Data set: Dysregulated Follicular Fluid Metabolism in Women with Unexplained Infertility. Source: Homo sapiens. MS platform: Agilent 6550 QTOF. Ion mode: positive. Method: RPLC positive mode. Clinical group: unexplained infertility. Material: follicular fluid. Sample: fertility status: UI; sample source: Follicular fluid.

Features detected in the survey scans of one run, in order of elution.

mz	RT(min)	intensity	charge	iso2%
216.1585	2.99	7.3e2	-	-
228.0990	2.99	7.2e2	-	-
274.1077	2.99	7.1e2	-	-
173.0124	2.99	6.7e2	-	-
305.1448	2.99	5.8e2	-	-
165.0300	3.05	1.4e4	-	-
116.0697	3.05	1.2e4	-	-
138.0905	3.05	9.7e3	-	-
239.1386	3.05	4.6e3	-	-
277.1242	3.05	4.5e3	-	-
209.1165	3.05	4.1e3	-	-
178.0914	3.05	2.4e3	-	-
110.0977	3.05	1.9e3	-	-
295.1625	3.05	1.4e3	-	-
214.1789	3.05	1.4e3	-	-
240.0789	3.05	1.3e3	-	-
255.1258	3.05	1.2e3	-	-
302.1632	3.05	1.2e3	-	-
294.1666	3.05	1.2e3	-	-
312.1009	3.05	1.2e3	-	-
193.0479	3.05	1.1e3	-	-
183.1373	3.05	8.1e2	-	-
224.0690	3.05	7.9e2	-	-
262.1415	3.05	6.7e2	-	-
337.1107	3.05	5.8e2	-	-
186.1112	3.11	1.6e4	1	-
349.1584	3.11	9.2e2	-	-
180.1374	3.16	3.3e3	-	-
146.0591	3.20	1.4e4	1	-
117.0563	3.20	5.2e3	-	-
170.0592	3.20	5.2e3	-	-
143.0724	3.20	4.3e3	-	-
118.1223	3.20	4.3e3	-	-
186.1474	3.20	2.6e3	-	-
142.0643	3.20	2.0e3	-	-
304.1174	3.20	1.2e3	-	-
176.1268	3.20	1.1e3	-	-
272.1829	3.20	6.2e2	-	-
197.0301	3.20	5.0e2	-	-
314.1936	3.26	2.1e3	-	-
132.0456	3.26	5.2e2	-	-
195.0361	3.26	5.1e2	-	-
246.1851	3.31	2.8e3	-	-
150.0582	3.31	1.6e3	-	-
192.1582	3.31	1.6e3	-	-
188.1269	3.35	5.0e3	-	-
184.1682	3.35	1.6e3	-	-
114.9834	3.35	7.9e2	-	-
293.1362	3.35	5.7e2	-	-
279.1253	3.35	5.3e2	-	-
170.1164	3.37	4.3e3	-	-
125.0697	3.37	3.9e3	-	-
310.7576	3.37	4.2e2	-	-
130.0851	3.41	6.2e3	-	-
108.0563	3.41	1.8e3	-	-
197.0047	3.41	1.2e3	-	-
245.1887	3.41	8.0e2	-	-
137.0049	3.41	7.9e2	-	-
315.1957	3.41	5.0e2	-	-
182.1531	3.47	1.3e3	-	-
383.1143	3.47	1.2e3	-	-
127.0928	3.47	1.1e3	-	-
217.1544	3.47	7.5e2	-	-
101.0187	3.47	6.1e2	-	-
176.0718	3.51	1.4e3	-	-
199.1129	3.51	1.3e3	-	-
171.0626	3.51	1.2e3	-	-
311.1673	3.51	1.0e3	-	-
120.9602	3.51	1.0e3	-	-
171.1002	3.52	2.1e3	-	-
165.0640	3.52	1.1e3	-	-
212.1621	3.52	7.0e2	-	-
232.0976	3.52	7.0e2	-	-
168.0683	3.52	6.9e2	-	-
230.1847	3.54	8.5e3	1	-
142.0856	3.54	4.5e3	-	-
211.0958	3.54	2.6e3	-	-
158.0973	3.54	2.2e3	-	-
227.1305	3.54	1.7e3	-	-
133.0740	3.54	1.1e3	-	-
278.1566	3.54	9.4e2	-	-
113.0230	3.54	8.6e2	-	-
146.1160	3.54	7.7e2	-	-
140.0532	3.54	6.8e2	-	-
258.1301	3.54	5.6e2	-	-
112.0752	3.58	1.5e4	1	-
201.1085	3.58	1.1e4	1	-
136.0616	3.58	3.1e3	-	-
202.1425	3.58	2.1e3	-	-
163.0513	3.58	1.3e3	-	-
130.0490	3.58	8.3e2	-	-
144.0449	3.58	7.8e2	-	-
184.1323	3.64	1.6e4	1	-
286.1094	3.64	1.5e4	1	-
212.1273	3.64	4.8e3	-	-
114.0654	3.64	3.5e3	-	-
154.0905	3.64	3.0e3	-	-
120.0579	3.64	2.8e3	-	-
268.0973	3.64	2.0e3	-	-
152.0534	3.64	1.8e3	-	-
143.1083	3.64	1.3e3	-	-
212.0938	3.64	9.0e2	-	-
243.1143	3.70	3.1e3	-	-
127.1221	3.70	2.8e3	-	-
186.0661	3.70	7.3e2	-	-
228.0678	3.77	1.8e4	-	-
217.1040	3.77	1.3e4	1	-
225.1215	3.77	6.6e3	-	-
178.0881	3.77	5.5e3	-	-
245.1273	3.77	5.0e3	1	-
200.0700	3.77	4.9e3	-	-
291.1405	3.77	4.1e3	-	-
174.0669	3.77	3.8e3	-	-
228.1213	3.77	2.6e3	-	-
171.1125	3.77	2.4e3	-	-
116.0689	3.77	1.8e3	-	-
124.0395	3.77	1.7e3	-	-
115.0928	3.77	1.3e3	-	-
197.0062	3.77	1.3e3	-	-
123.0537	3.77	1.1e3	-	-
190.0882	3.84	6.5e3	-	-
144.1372	3.84	6.3e3	-	-
200.1272	3.84	5.4e3	-	-
155.0699	3.84	4.7e3	1	75
249.1461	3.84	4.1e3	-	-
229.1429	3.84	3.9e3	-	-
227.1356	3.84	3.2e3	-	-
223.1030	3.84	2.5e3	-	-
173.0785	3.84	2.3e3	-	-
120.0827	3.84	2.1e3	-	-
201.0721	3.84	2.1e3	-	-
212.0710	3.84	2.0e3	-	-
297.1793	3.84	1.7e3	-	-
285.1791	3.84	1.2e3	-	-
213.0725	3.84	1.1e3	-	-
335.1589	3.84	1.0e3	-	-
131.1163	3.84	9.6e2	-	-
321.1381	3.84	8.8e2	-	-
323.1526	3.84	8.5e2	-	-
142.0471	3.84	6.6e2	-	-
215.0859	3.89	1.3e4	-	-
129.0691	3.89	1.1e4	-	-
128.0621	3.89	9.5e3	-	-
216.1008	3.89	9.1e3	-	-
106.0314	3.89	4.8e3	-	-
133.0646	3.89	4.8e3	-	-
257.1498	3.89	4.3e3	-	-
282.1700	3.89	3.6e3	-	-
172.0961	3.89	3.4e3	-	-
239.0873	3.89	3.3e3	-	-
240.1217	3.89	2.9e3	-	-
187.0929	3.89	2.8e3	-	-
289.1251	3.89	2.6e3	-	-
208.0962	3.89	2.3e3	-	-
279.1302	3.89	2.0e3	-	-
269.1130	3.89	1.7e3	-	-
260.1834	3.89	1.5e3	-	-
307.1234	3.89	7.0e2	-	-
213.1114	3.96	1.5e4	-	-
218.1373	3.96	1.4e4	-	-
168.1011	3.96	8.2e3	-	-
286.1419	3.96	4.9e3	-	-
126.1270	3.96	3.9e3	-	-
174.1482	3.96	1.9e3	-	-
141.0531	3.96	1.7e3	-	-
127.0368	3.96	1.6e3	-	-
139.0383	3.96	1.5e3	-	-
151.0353	3.96	1.3e3	-	-
246.1685	3.96	1.2e3	-	-
160.0505	3.96	1.2e3	-	-
132.0510	3.96	9.7e2	-	-
244.1507	4.04	2.9e3	-	-
241.1452	4.04	2.8e3	-	-
268.1003	4.04	2.1e3	-	-
332.1486	4.04	2.0e3	-	-
295.1191	4.04	1.6e3	-	-
161.0678	4.04	1.5e3	-	-
119.0488	4.04	1.4e3	-	-
294.1333	4.04	1.4e3	-	-
236.1633	4.04	1.3e3	-	-
242.0831	4.04	1.2e3	-	-
169.0486	4.04	1.1e3	-	-
150.0908	4.12	1.3e4	-	-
110.0602	4.12	1.3e4	-	-
224.1270	4.12	1.0e4	-	-
251.1235	4.12	9.0e3	-	-
154.0864	4.12	7.4e3	-	-
207.1008	4.12	5.5e3	-	-
250.1441	4.12	5.1e3	-	-
156.1015	4.12	4.4e3	-	-
290.1902	4.12	3.8e3	-	-
275.1265	4.12	2.7e3	-	-
377.1411	4.12	2.3e3	-	-
264.1285	4.12	2.0e3	-	-
164.0726	4.12	1.8e3	-	-
232.0529	4.12	1.7e3	-	-
318.1332	4.12	1.5e3	-	-
157.0829	4.12	1.4e3	-	-
156.1373	4.12	1.4e3	-	-
350.1583	4.12	1.2e3	-	-
